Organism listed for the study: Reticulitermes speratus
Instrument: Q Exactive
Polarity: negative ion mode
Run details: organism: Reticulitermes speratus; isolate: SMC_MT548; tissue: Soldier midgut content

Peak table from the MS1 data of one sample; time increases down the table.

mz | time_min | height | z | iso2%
467.8403 | 42.18 | 1.3e4 | - | -
331.9321 | 42.21 | 1.2e4 | - | -
434.8543 | 42.26 | 1.3e4 | - | -
381.9993 | 42.32 | 1.4e4 | - | -
286.8532 | 42.32 | 1.2e4 | - | -
443.8296 | 42.34 | 1.8e4 | - | -
358.8509 | 42.34 | 1.4e4 | - | -
300.9015 | 42.34 | 1.3e4 | - | -
375.8429 | 42.37 | 1.5e4 | - | -
500.7842 | 42.40 | 1.5e4 | - | -
488.8076 | 42.40 | 1.4e4 | - | -
360.9745 | 42.40 | 1.3e4 | - | -
508.9106 | 42.48 | 1.3e4 | - | -
584.8044 | 42.62 | 1.8e4 | - | -
524.8840 | 42.62 | 1.4e4 | - | -
563.1274 | 42.67 | 1.7e4 | - | -
335.8614 | 42.71 | 2.4e4 | - | -
297.8981 | 42.76 | 1.4e4 | - | -
459.8049 | 42.76 | 1.3e4 | - | -
337.8619 | 42.76 | 1.2e4 | - | -
468.8229 | 42.85 | 1.4e4 | - | -
480.8509 | 42.85 | 1.2e4 | - | -
254.9052 | 42.88 | 2.5e4 | - | -
416.8453 | 42.90 | 1.4e4 | - | -
508.9101 | 42.93 | 1.4e4 | - | -
357.8537 | 42.93 | 1.3e4 | - | -
344.8766 | 42.95 | 2.3e4 | - | -
520.7752 | 42.95 | 1.6e4 | - | -
468.8953 | 42.99 | 1.6e4 | - | -
467.7840 | 42.99 | 1.3e4 | - | -
488.8076 | 43.04 | 2.5e4 | - | -
349.8673 | 43.04 | 1.8e4 | - | -
274.8897 | 43.04 | 1.7e4 | - | -
510.7996 | 43.04 | 1.5e4 | - | -
375.8437 | 43.04 | 1.5e4 | - | -
340.9160 | 43.04 | 1.3e4 | - | -
404.8474 | 43.04 | 1.2e4 | - | -
547.1532 | 43.10 | 1.3e4 | - | -
630.8009 | 43.16 | 1.6e4 | - | -
260.9318 | 43.19 | 1.8e4 | - | -
363.9550 | 43.19 | 1.4e4 | - | -
488.8265 | 43.25 | 1.3e4 | - | -
440.7909 | 43.28 | 1.7e4 | - | -
555.8373 | 43.28 | 1.3e4 | - | -
553.7409 | 43.31 | 1.8e4 | - | -
381.8594 | 43.39 | 1.8e4 | - | -
279.8564 | 43.42 | 2.0e4 | - | -
320.8857 | 43.51 | 2.8e4 | - | -
400.8360 | 43.51 | 1.9e4 | - | -
375.8430 | 43.53 | 1.3e4 | - | -
450.8660 | 43.61 | 1.3e4 | - | -
307.9368 | 43.64 | 1.5e4 | - | -
335.8616 | 43.76 | 1.8e4 | - | -
354.8403 | 43.99 | 1.9e4 | - | -
533.8064 | 44.11 | 1.7e4 | - | -
448.8300 | 44.22 | 3.2e4 | - | -
500.7839 | 44.22 | 1.2e4 | - | -
555.7969 | 44.28 | 1.2e4 | - | -
274.8897 | 44.33 | 1.3e4 | - | -
336.8583 | 44.39 | 2.7e4 | - | -
335.8614 | 44.39 | 2.3e4 | - | -
487.8096 | 44.39 | 1.8e4 | - | -
540.8218 | 44.39 | 1.6e4 | - | -
404.8473 | 44.39 | 1.5e4 | - | -
451.8670 | 44.45 | 1.5e4 | - | -
440.8862 | 44.53 | 1.3e4 | - | -
488.8077 | 44.61 | 2.1e4 | - | -
375.8429 | 44.61 | 1.5e4 | - | -
467.8403 | 44.73 | 1.4e4 | - | -
333.9386 | 44.73 | 1.3e4 | - | -
338.8664 | 44.88 | 2.5e4 | - | -
437.8567 | 44.88 | 1.8e4 | - | -
496.1562 | 44.88 | 1.3e4 | - | -
325.8616 | 44.97 | 1.7e4 | - | -
343.8937 | 44.97 | 1.3e4 | - | -
369.8692 | 45.04 | 1.7e4 | - | -
270.8793 | 45.07 | 2.5e4 | - | -
555.7966 | 45.16 | 1.2e4 | - | -
553.7413 | 45.22 | 1.3e4 | - | -
698.9098 | 45.32 | 1.5e4 | - | -
521.2132 | 45.41 | 1.5e4 | - | -
568.8303 | 45.70 | 1.3e4 | - | -
468.8230 | 45.73 | 1.4e4 | - | -
334.9550 | 45.92 | 1.4e4 | - | -
601.7941 | 45.92 | 1.3e4 | - | -
289.8849 | 46.05 | 3.1e4 | - | -
282.9060 | 46.12 | 1.7e4 | - | -
355.8560 | 46.15 | 1.3e4 | - | -
526.8433 | 46.15 | 1.2e4 | - | -
409.0356 | 46.27 | 1.6e4 | - | -
500.7834 | 46.72 | 3.2e4 | - | -
487.9712 | 46.84 | 1.6e4 | - | -
253.9182 | 46.84 | 1.3e4 | - | -
343.0534 | 46.87 | 1.3e4 | - | -
407.8250 | 47.06 | 1.8e4 | - | -
428.6308 | 47.19 | 1.3e4 | - | -
523.7735 | 47.47 | 1.6e4 | - | -
556.7947 | 47.47 | 1.4e4 | - | -
349.8664 | 47.50 | 3.4e4 | - | -
472.8332 | 47.50 | 3.2e4 | - | -
